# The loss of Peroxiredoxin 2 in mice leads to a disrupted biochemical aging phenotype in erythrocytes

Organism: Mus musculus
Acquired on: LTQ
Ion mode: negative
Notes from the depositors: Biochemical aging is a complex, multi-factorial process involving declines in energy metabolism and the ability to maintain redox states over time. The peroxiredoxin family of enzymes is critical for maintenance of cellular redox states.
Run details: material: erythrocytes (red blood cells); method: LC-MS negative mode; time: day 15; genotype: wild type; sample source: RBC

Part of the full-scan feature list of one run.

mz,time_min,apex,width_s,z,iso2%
854.3,5.29,1.3e5,2,1,12
325.5,5.29,4.3e4,2,-,-
273.4,5.29,2.8e4,2,-,-
789.3,5.29,2.7e4,3,-,-
326.5,5.29,2.4e4,3,-,-
507.6,5.29,2.4e4,3,-,-
776.2,5.29,2.0e4,3,-,-
307.3,5.29,1.9e4,3,-,-
390.5,5.29,1.8e4,2,1,-
464.9,5.29,1.7e4,2,-,-
336.9,5.29,1.6e4,3,-,-
238.3,5.29,1.6e4,3,-,-
676.6,5.29,1.5e4,3,-,-
477.0,5.29,1.5e4,2,-,-
328.2,5.29,1.4e4,2,-,-
310.5,5.30,3.9e4,2,-,-
274.9,5.30,3.1e4,2,-,-
449.5,5.30,1.9e4,2,-,-
658.5,5.30,1.6e4,2,-,-
277.2,5.30,1.1e5,2,1,-
299.3,5.30,1.0e5,2,-,-
338.8,5.30,1.0e5,2,-,-
267.1,5.30,3.1e4,2,-,-
439.4,5.30,2.1e4,4,-,-
775.8,5.30,1.3e4,2,-,-
399.0,5.31,4.8e4,2,1,-
547.4,5.31,1.7e4,3,1,-
385.1,5.32,2.1e5,2,1,-
409.4,5.32,6.8e4,3,1,-
412.3,5.32,1.5e4,3,-,-
311.2,5.32,1.5e5,2,1,15
372.8,5.32,5.5e4,3,1,20
233.3,5.32,1.5e4,3,1,-
324.3,5.33,1.5e4,1,-,-
239.3,5.34,3.4e4,2,1,-
468.4,5.34,3.3e4,2,1,29
423.3,5.34,1.7e4,3,-,-
254.4,5.35,2.0e7,2,1,2
253.5,5.35,7.2e6,2,-,-
509.3,5.35,1.5e6,2,1,-
252.5,5.35,1.3e6,2,-,-
508.3,5.35,1.0e6,2,-,-
507.3,5.35,3.6e5,2,-,-
251.5,5.35,2.7e5,2,-,-
300.2,5.35,1.5e5,2,-,-
506.3,5.35,6.8e4,3,-,-
315.1,5.35,3.1e4,2,-,-
321.2,5.35,2.9e4,2,-,-
421.3,5.35,2.1e4,2,-,-
475.5,5.35,1.9e4,2,-,-
372.2,5.35,1.6e4,2,-,-
480.1,5.35,1.6e4,2,-,-
298.3,5.35,1.5e4,2,-,-
441.2,5.35,1.5e4,4,-,-
482.1,5.36,1.0e5,2,-,-
481.2,5.36,7.9e4,2,-,-
291.3,5.36,7.3e4,2,-,-
106.4,5.36,5.9e4,4,-,-
250.3,5.36,4.6e4,2,-,-
352.3,5.36,4.1e4,4,-,-
249.3,5.36,3.0e4,2,-,-
292.3,5.36,2.5e4,2,-,-
505.7,5.36,1.9e4,3,-,-
137.1,5.36,1.5e4,3,-,-
453.2,5.36,1.4e4,2,-,-
512.2,5.36,1.4e4,3,-,-
227.3,5.36,1.9e6,2,1,2
352.9,5.36,7.0e4,3,-,-
272.9,5.36,2.8e4,2,-,-
248.3,5.36,2.2e4,2,-,-
217.3,5.36,1.4e4,2,-,-
455.3,5.37,1.6e4,2,-,-
301.3,5.37,2.0e5,2,1,-
325.3,5.38,1.9e5,2,1,-
386.8,5.38,5.7e4,2,1,-
437.4,5.38,1.5e4,3,-,-
293.3,5.39,3.4e4,4,1,-
568.2,5.39,2.7e4,1,1,-
398.6,5.39,2.2e4,4,-,-
544.2,5.39,6.2e4,1,1,-
588.6,5.39,2.0e4,6,-,-
453.3,5.40,2.1e4,1,-,-
243.3,5.40,2.0e4,3,-,-
355.1,5.40,1.5e4,9,-,-
520.5,5.40,1.4e4,5,-,-
400.3,5.40,1.3e4,1,-,-
429.3,5.40,2.2e4,1,1,-
259.1,5.40,1.8e4,3,-,-
489.4,5.40,1.6e4,2,1,-
270.5,5.41,6.3e4,2,-,-
305.3,5.41,6.0e4,3,1,15
271.4,5.41,2.8e4,3,1,-
309.3,5.41,1.6e4,2,-,-
418.4,5.41,1.4e4,2,-,-
366.7,5.42,3.2e4,3,-,-
241.3,5.42,9.1e5,3,1,-
481.3,5.42,4.9e5,1,1,9
327.2,5.42,1.4e5,1,1,-
343.2,5.42,4.3e4,2,1,-
513.3,5.42,1.3e4,3,1,-
303.3,5.43,1.1e6,1,1,-
394.3,5.43,4.0e4,2,1,-
396.4,5.43,2.7e4,2,-,-
599.3,5.43,1.8e4,2,-,-
606.9,5.43,1.6e4,2,-,-
279.3,5.44,7.2e5,1,1,5
339.3,5.44,1.1e5,2,1,15
400.7,5.44,3.9e4,2,-,-
315.2,5.44,1.8e4,2,-,-
439.3,5.44,1.8e4,2,-,-
252.5,5.44,1.8e4,7,-,-
691.7,5.44,1.5e4,6,-,-
345.3,5.45,2.2e5,17,1,11
330.6,5.45,5.7e4,2,-,-
592.3,5.45,1.4e4,2,1,-
267.3,5.45,8.8e4,2,1,-
135.1,5.45,1.6e4,19,-,-
329.3,5.46,6.1e4,2,-,-
289.0,5.46,4.7e4,1,1,-
175.1,5.46,2.1e4,19,-,-
381.2,5.46,2.0e4,5,-,-
291.0,5.46,1.8e4,2,-,-
634.6,5.46,1.4e4,3,-,-
221.2,5.47,5.6e4,2,1,-
286.5,5.47,1.3e6,1,1,-
489.3,5.47,3.8e5,1,1,9
285.5,5.47,2.5e5,1,-,-
284.5,5.47,6.8e4,1,-,-
229.2,5.47,4.0e4,2,1,-
761.6,5.47,1.8e4,4,-,-
378.4,5.47,1.6e4,6,-,-
550.4,5.47,1.5e4,2,-,-
518.5,5.47,1.4e4,12,-,-
305.3,5.48,9.5e4,2,1,-
542.1,5.48,3.0e4,2,1,-
522.3,5.48,1.8e4,1,-,-
404.4,5.49,3.1e4,17,-,-
860.0,5.49,1.9e4,6,-,-
255.3,5.49,9.8e6,2,1,2
473.3,5.49,1.7e6,2,1,4
510.9,5.49,6.0e5,2,-,-
534.7,5.49,2.4e5,2,1,-
510.0,5.49,1.2e5,1,-,-
301.0,5.49,1.0e5,2,1,-
759.5,5.49,4.3e4,15,-,-
402.3,5.49,3.6e4,2,-,-
533.6,5.49,3.2e4,2,-,-
601.1,5.49,2.1e4,2,1,13
353.0,5.49,1.9e4,2,-,-
597.8,5.49,1.4e4,2,-,-
789.5,5.50,2.0e4,8,-,-
876.6,5.50,1.8e4,5,-,-
232.3,5.51,1.5e5,2,1,5
439.4,5.51,2.7e4,2,1,-
691.3,5.51,1.8e4,3,-,-
717.5,5.51,3.0e4,11,-,-
243.3,5.51,2.1e4,2,-,-
830.3,5.52,3.7e5,5,1,25
422.8,5.52,1.4e4,5,-,-
281.3,5.52,1.3e6,1,1,-
351.3,5.52,2.4e5,3,1,-
760.6,5.52,2.6e4,11,-,-
405.4,5.52,2.1e4,11,-,-
420.5,5.52,1.7e4,2,1,-
562.7,5.52,1.6e4,1,-,-
297.3,5.53,5.8e4,3,-,-
359.2,5.53,3.3e4,2,1,-
399.2,5.53,1.3e4,3,-,-
269.3,5.54,3.8e5,1,1,-
331.3,5.54,1.7e5,7,1,-
445.4,5.54,1.3e5,15,1,-
246.3,5.54,4.1e4,2,1,-
559.5,5.54,2.3e4,7,-,-
299.3,5.54,2.1e4,4,-,-
678.3,5.54,1.8e4,7,-,-
560.6,5.54,1.7e4,13,-,-
302.5,5.55,5.1e5,1,1,3
661.8,5.55,1.5e4,6,-,-
248.2,5.56,2.8e5,1,1,3
300.5,5.56,2.0e4,3,-,-
372.3,5.56,1.8e4,3,-,-
649.7,5.56,1.5e4,10,-,-
692.5,5.56,2.1e4,11,-,-
660.7,5.56,1.9e4,7,-,-
659.6,5.56,1.5e4,10,-,-
186.2,5.57,3.5e4,16,-,-
307.3,5.57,1.8e4,2,1,-
271.3,5.57,1.6e4,3,-,-
205.2,5.57,6.2e5,2,1,2
339.3,5.57,4.9e4,2,1,-
524.2,5.57,4.0e4,4,1,-
447.4,5.57,2.1e4,16,-,-
646.6,5.57,1.5e4,8,1,-
870.2,5.57,1.4e4,6,-,-
873.6,5.58,5.6e4,10,-,-
718.5,5.58,1.7e4,10,-,-
678.7,5.58,1.6e4,6,-,-
884.0,5.58,1.6e4,5,-,-
500.3,5.59,7.0e4,2,1,-
314.5,5.59,3.5e4,2,-,-
406.5,5.59,2.3e4,7,-,-
860.4,5.59,1.5e4,6,-,-
654.2,5.59,1.4e4,2,-,-
833.6,5.59,3.5e4,9,1,-
517.5,5.59,2.5e4,13,-,-
476.4,5.59,1.5e4,3,-,-
441.4,5.59,1.5e4,2,-,-
777.0,5.60,3.9e4,3,-,-
311.3,5.60,3.0e4,5,-,-
856.0,5.60,2.0e4,3,1,-
843.2,5.60,1.5e4,3,-,-
599.3,5.60,1.5e4,1,-,-
165.2,5.61,3.2e4,8,-,-
846.1,5.61,2.6e4,5,-,-
884.3,5.61,2.0e4,3,-,-
835.9,5.61,1.9e4,2,-,-
382.0,5.61,1.5e4,3,-,-
394.4,5.61,1.4e4,3,-,-
531.1,5.62,2.5e4,3,-,-
163.2,5.62,1.9e4,4,-,-
442.4,5.62,1.6e4,2,-,-
379.2,5.62,6.3e4,2,-,-
380.1,5.62,4.2e4,2,-,-
378.2,5.62,3.3e4,3,-,-
664.4,5.62,3.1e4,2,1,-
377.3,5.62,2.0e4,3,-,-
301.3,5.62,1.7e4,2,-,-
852.1,5.62,1.6e4,3,-,-
267.2,5.62,1.6e4,3,-,-
354.2,5.62,1.5e4,2,-,-
878.5,5.62,1.4e4,4,-,-
318.6,5.63,2.8e7,2,1,3
317.7,5.63,7.9e6,2,-,-
637.4,5.63,7.1e6,2,1,5
636.4,5.63,3.3e6,2,-,-
364.3,5.63,3.7e5,2,1,5
634.7,5.63,3.7e5,2,-,-
806.4,5.63,1.9e5,4,1,19
315.6,5.63,9.7e4,2,-,-
531.9,5.63,5.8e4,3,-,-
500.3,5.63,5.6e4,2,-,-
764.5,5.63,4.9e4,2,1,-
660.0,5.63,3.7e4,2,-,-
402.4,5.63,3.4e4,3,-,-
431.3,5.63,2.3e4,3,-,-
469.4,5.63,1.9e4,3,-,-
828.1,5.63,1.5e4,2,-,-
836.9,5.63,1.4e4,4,-,-
742.6,5.63,1.4e4,3,-,-
635.6,5.64,1.1e6,2,-,-
316.8,5.64,1.0e6,2,-,-
363.2,5.64,9.4e4,3,-,-
532.2,5.64,5.1e4,2,1,-
659.1,5.64,3.9e4,2,-,-
573.5,5.64,2.7e4,1,-,-
164.1,5.64,2.3e4,6,-,-
482.5,5.64,2.1e4,3,-,-
574.5,5.64,2.0e4,2,-,-
526.4,5.64,1.6e4,2,-,-
354.6,5.64,1.4e4,2,-,-
113.1,5.64,3.0e4,51,-,-
416.2,5.64,2.5e4,3,-,-
650.6,5.64,2.4e4,2,1,-
222.5,5.64,1.8e4,3,-,-
872.5,5.64,1.7e4,3,-,-
600.7,5.65,4.0e4,2,-,-
885.1,5.65,2.5e4,9,-,-
791.5,5.65,2.3e4,8,-,-
841.9,5.65,2.2e4,6,-,-
884.1,5.65,1.8e4,5,-,-
270.5,5.65,1.3e4,2,-,-
602.3,5.65,2.1e5,2,1,11
601.3,5.65,8.6e4,2,-,-
476.4,5.65,2.1e4,2,1,-
283.3,5.66,5.8e6,2,1,2
566.9,5.66,2.8e5,2,1,3
328.9,5.66,7.9e4,2,-,-
842.7,5.66,1.9e4,5,1,-
343.3,5.66,1.9e4,3,-,-
737.3,5.67,1.5e4,14,-,-
252.5,5.68,1.4e4,22,-,-
106.3,5.68,6.9e4,8,-,-
349.4,5.68,2.2e4,2,-,-
660.8,5.68,1.8e4,14,1,-
885.1,5.68,1.6e4,9,-,-
805.1,5.68,1.4e4,10,-,-
861.3,5.68,1.4e4,2,1,-
528.4,5.69,2.0e4,3,-,-
441.5,5.69,1.4e4,3,-,-
496.8,5.70,6.0e4,1,1,17
453.3,5.70,4.1e4,2,1,-
496.1,5.70,2.1e4,1,-,-
469.1,5.70,1.8e4,3,-,-
309.4,5.70,1.7e4,2,-,-
833.7,5.70,4.1e4,5,-,-
859.9,5.70,2.0e4,6,-,-
518.5,5.70,1.4e4,35,-,-
855.6,5.70,1.4e4,3,-,-
876.6,5.70,1.4e4,21,-,-
835.8,5.71,2.7e4,5,-,-
402.3,5.71,1.5e4,4,-,-
846.4,5.72,1.8e4,6,-,-
219.2,5.72,1.7e5,2,1,4
860.9,5.72,1.5e4,3,-,-
740.5,5.72,1.5e4,11,-,-
777.0,5.73,2.0e5,11,-,-
764.2,5.73,4.9e4,14,-,-
355.3,5.73,2.5e4,1,1,-
887.2,5.73,1.7e4,7,-,-
627.4,5.73,1.4e4,5,1,-
334.6,5.74,3.3e4,2,1,-
779.1,5.74,2.7e4,13,1,-
886.1,5.74,1.6e4,11,-,-
678.7,5.74,1.5e4,8,-,-
478.3,5.75,3.7e4,3,-,-
333.5,5.75,2.4e4,49,-,-
763.1,5.75,9.5e4,13,-,-
776.3,5.75,5.5e4,7,-,-
293.3,5.75,2.4e4,2,1,-
446.4,5.76,4.3e4,38,-,-
528.3,5.76,2.9e4,2,1,20
339.4,5.76,2.2e4,4,1,-
452.3,5.76,1.6e4,2,-,-
443.3,5.77,2.5e4,4,1,-
405.5,5.77,1.9e4,38,-,-
846.8,5.77,1.7e4,3,1,-
245.2,5.77,5.7e4,2,1,-
778.1,5.78,9.1e4,12,-,-
517.5,5.78,2.6e4,37,-,-
297.4,5.78,2.4e4,2,1,-
774.8,5.78,1.9e4,11,-,-
773.7,5.78,1.8e4,12,-,-
236.2,5.78,1.5e4,5,-,-
403.4,5.79,7.0e4,56,-,-
738.4,5.79,3.4e4,9,1,-
329.3,5.79,1.9e4,3,-,-
819.6,5.79,1.4e4,4,-,-
172.4,5.80,2.8e4,27,-,-
299.3,5.80,2.0e4,3,-,-
710.9,5.81,6.5e4,2,1,-
786.4,5.81,1.4e4,6,1,-
331.3,5.82,1.2e5,34,-,-
478.3,5.82,5.1e4,2,1,-
696.7,5.82,1.4e4,2,1,-
451.3,5.82,1.7e4,3,-,-
775.8,5.83,1.6e4,3,-,-
332.4,5.84,3.4e4,30,-,-
559.5,5.84,2.8e4,38,-,-
106.3,5.85,5.4e4,2,-,-
648.6,5.86,3.3e4,34,-,-
620.6,5.86,1.8e4,23,-,-
459.4,5.86,1.8e4,3,-,-
350.6,5.87,7.5e4,2,1,-
875.6,5.87,2.8e4,39,-,-
349.7,5.87,2.7e4,2,-,-
404.4,5.87,2.3e4,37,-,-
788.5,5.88,2.1e4,10,-,-
808.2,5.88,1.4e4,6,-,-
506.4,5.90,1.4e4,6,-,-
838.4,5.91,1.4e4,8,1,-
833.7,5.92,8.8e4,11,-,-
835.1,5.92,4.8e4,14,-,-
560.6,5.92,1.6e4,22,-,-
311.4,5.92,1.7e5,2,1,9
820.2,5.92,3.7e4,18,-,-
346.4,5.93,6.1e4,38,-,-
789.5,5.93,3.2e4,34,-,-
473.4,5.93,2.1e4,3,-,-
250.3,5.93,1.4e4,9,-,-
474.0,5.94,4.9e4,2,-,-
887.1,5.94,2.0e4,12,-,-
460.2,5.94,1.6e4,3,1,-
105.8,5.94,1.6e4,4,-,-
821.2,5.96,2.0e4,14,-,-
124.1,5.97,5.5e4,35,-,-
828.4,5.97,1.5e4,3,1,-
184.1,5.97,3.6e4,52,-,-
830.9,5.97,1.6e4,5,-,-
861.2,5.97,1.6e4,14,-,-
834.2,5.99,1.1e5,16,-,-
790.5,5.99,2.1e4,40,-,-
480.4,6.00,8.2e4,3,1,6
873.5,6.00,6.6e4,39,1,-
856.4,6.00,3.9e4,4,1,-
339.3,6.00,1.7e4,3,1,-
833.6,6.01,9.9e4,3,-,-
856.3,6.01,5.0e4,4,1,25
541.7,6.01,3.9e4,2,1,-
165.1,6.01,3.1e4,52,-,-
556.0,6.01,2.5e4,1,1,-
175.1,6.01,2.1e4,33,-,-
570.0,6.01,1.9e4,3,-,-
500.0,6.01,1.5e4,2,-,-
367.5,6.02,1.7e4,4,1,-
887.8,6.02,1.5e4,3,-,-
406.5,6.04,2.2e4,37,-,-
347.4,6.04,2.0e4,37,-,-
662.7,6.04,1.7e4,16,-,-
718.6,6.04,1.6e4,29,-,-
833.9,6.06,7.8e4,4,-,-
